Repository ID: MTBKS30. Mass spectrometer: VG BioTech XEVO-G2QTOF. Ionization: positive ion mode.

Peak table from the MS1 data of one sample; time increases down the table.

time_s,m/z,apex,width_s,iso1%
47,452.914,3.8e2,1,-
47,450.893,4.0e2,1,-
47,411.913,3.7e2,1,-
47,288.950,3.7e2,1,-
47,146.163,4.0e2,2,-
47,286.965,6.0e2,1,-
47,436.861,4.0e2,0,-
47,521.807,5.9e2,1,-
47,352.886,9.3e2,1,-
48,602.776,6.2e2,1,-
48,324.855,5.7e2,1,-
48,686.731,6.4e2,1,28
48,604.773,6.3e2,1,34
48,324.865,8.1e2,1,-
48,223.992,5.2e2,0,-
48,574.750,8.0e2,1,-
48,994.568,4.3e2,1,-
48,908.598,4.3e2,1,-
48,910.588,4.1e2,1,46
48,744.671,3.5e2,1,-
48,462.773,4.0e2,1,-
48,910.599,3.9e2,1,49
48,1078.509,3.7e2,1,-
48,994.548,3.5e2,1,-
48,978.550,3.5e2,1,-
48,1246.457,3.5e2,1,-
48,323.861,3.4e2,1,-
48,492.785,3.4e2,1,-
48,1162.477,3.3e2,1,-
48,740.672,7.5e2,1,31
48,824.636,3.8e2,1,33
48,824.645,4.2e2,1,-
48,376.814,3.7e2,1,-
48,1021.526,3.4e2,1,86
49,1006.532,5.4e2,2,-
49,796.605,9.2e2,1,-
49,274.873,7.9e2,2,-
49,442.797,5.9e2,2,-
49,189.159,5.4e2,2,-
49,1384.359,6.3e2,1,-
